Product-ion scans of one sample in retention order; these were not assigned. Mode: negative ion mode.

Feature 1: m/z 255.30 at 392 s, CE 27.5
productMz: [210.80,232.92,236.09,236.91,237.96,245.89,247.03,254.97]
ab: [5,5,8,100,5,17,5,21]

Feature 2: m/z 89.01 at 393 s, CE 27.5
productMz: [59.06,88.89]
ab: [1,100]

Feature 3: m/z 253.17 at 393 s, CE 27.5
productMz: [179.15,191.23,209.25,216.90,225.11,229.83,230.59,234.10,234.89,235.92,243.27,244.06,245.04,252.90]
ab: [6,3,3,2,2,3,5,24,100,5,3,19,7,16]

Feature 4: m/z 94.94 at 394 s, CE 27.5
productMz: [94.92]
ab: [100]

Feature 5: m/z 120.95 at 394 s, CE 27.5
productMz: [76.95,120.97]
ab: [1,100]

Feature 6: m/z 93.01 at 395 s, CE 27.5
productMz: [92.90]
ab: [100]

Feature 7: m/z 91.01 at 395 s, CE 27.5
productMz: [58.90,70.96,88.96,91.03]
ab: [8,12,4,100]

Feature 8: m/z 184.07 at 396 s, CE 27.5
productMz: [57.03,68.70,72.75,88.99,93.01,94.88,96.06,101.11,108.78,121.22,122.93,124.93,137.05,137.80,138.99,139.96,141.03,142.23,150.89,155.05,165.03]
ab: [4,10,9,49,4,3,4,5,4,2,2,4,2,3,100,17,13,2,9,7,56]

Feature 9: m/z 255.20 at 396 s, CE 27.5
productMz: [197.21,211.02,236.23,236.91,237.97,245.91,255.34]
ab: [5,6,25,100,12,5,11]

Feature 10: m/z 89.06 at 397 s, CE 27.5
productMz: [88.90]
ab: [100]

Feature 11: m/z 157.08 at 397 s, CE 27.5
productMz: [94.89,101.12,110.87,112.27,113.11,114.02,126.99,130.14,136.89,138.93,147.98,157.03]
ab: [1,2,3,3,6,1,1,1,1,6,1,100]

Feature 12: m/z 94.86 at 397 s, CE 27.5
productMz: [94.07,94.91]
ab: [8,100]

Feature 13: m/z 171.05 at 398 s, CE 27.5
productMz: [58.97,79.06,81.07,82.97,86.85,94.97,99.19,102.89,110.81,112.95,122.96,125.08,126.22,127.03,128.23,141.03,143.26,153.14,154.17,171.15]
ab: [1,1,1,1,5,1,1,2,2,8,2,17,10,29,4,3,3,17,4,100]

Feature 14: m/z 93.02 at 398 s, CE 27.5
productMz: [92.95]
ab: [100]

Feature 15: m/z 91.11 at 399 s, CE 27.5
productMz: [59.04,70.94,88.98,90.90]
ab: [7,9,5,100]

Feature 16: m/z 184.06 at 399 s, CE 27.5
productMz: [57.10,69.00,85.17,89.06,95.82,97.24,101.09,121.07,124.03,124.99,127.09,131.97,137.20,138.01,139.08,140.16,140.98,142.97,147.28,151.09,154.14,154.97,156.13,157.09,164.94,165.58,166.21,167.13]
ab: [6,8,4,47,8,2,14,21,9,23,8,6,8,3,100,11,19,4,3,3,13,8,3,6,79,5,5,6]

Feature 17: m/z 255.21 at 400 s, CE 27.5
productMz: [180.15,183.13,210.88,211.97,229.10,236.90,237.96,245.00,246.08,246.93,255.01]
ab: [5,3,2,2,3,100,8,5,6,18,20]

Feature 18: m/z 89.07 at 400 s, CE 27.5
productMz: [58.95,88.90]
ab: [1,100]

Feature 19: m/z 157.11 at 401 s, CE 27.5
productMz: [95.08,97.05,99.02,100.93,111.99,112.93,113.92,115.00,128.00,138.38,139.12,157.11]
ab: [2,1,1,2,1,6,1,1,1,6,3,100]

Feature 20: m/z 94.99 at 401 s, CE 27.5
productMz: [94.14,94.87]
ab: [8,100]

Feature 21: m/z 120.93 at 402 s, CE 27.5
productMz: [77.04,97.88,120.99]
ab: [1,1,100]

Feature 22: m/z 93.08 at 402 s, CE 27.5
productMz: [92.94]
ab: [100]

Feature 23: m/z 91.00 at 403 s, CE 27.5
productMz: [58.95,70.96,89.07,90.91]
ab: [9,6,5,100]

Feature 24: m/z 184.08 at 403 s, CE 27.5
productMz: [56.87,68.99,72.98,84.02,85.01,88.98,91.91,96.99,101.14,102.04,108.88,109.87,121.06,125.02,126.95,134.87,139.06,140.11,140.99,152.07,157.08,164.95,166.00,167.21,168.93,174.22]
ab: [2,21,2,3,6,60,7,11,9,10,4,3,7,9,14,2,98,11,29,6,12,100,18,21,13,3]

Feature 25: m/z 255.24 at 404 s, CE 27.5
productMz: [113.02,126.94,193.11,211.00,217.82,223.22,225.13,233.58,236.09,236.93,237.84,246.13,246.95,255.19]
ab: [4,3,4,4,4,2,2,3,11,100,16,16,5,26]

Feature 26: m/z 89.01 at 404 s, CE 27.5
productMz: [88.87]
ab: [100]

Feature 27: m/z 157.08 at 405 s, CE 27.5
productMz: [95.03,101.07,110.85,112.00,113.00,114.00,127.11,137.95,139.12,141.20,157.08]
ab: [2,1,1,1,9,2,1,1,4,1,100]

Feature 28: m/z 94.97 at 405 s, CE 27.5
productMz: [93.93,94.88]
ab: [7,100]

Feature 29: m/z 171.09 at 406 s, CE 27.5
productMz: [72.03,75.89,99.02,109.26,110.92,112.05,124.90,125.93,127.14,127.98,152.12,153.04,154.07,171.10]
ab: [1,1,1,1,3,1,6,1,38,4,7,8,4,100]

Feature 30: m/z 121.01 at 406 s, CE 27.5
productMz: [77.07,120.99]
ab: [4,100]

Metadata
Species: Rattus norvegicus
Instrument: Thermo Q Exactive Orbitrap
Material: brain tissue
Method: negative mode, reversed phase C18-PFP
This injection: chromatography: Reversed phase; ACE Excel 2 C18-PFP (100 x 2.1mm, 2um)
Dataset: Cocaine administration and withdrawal
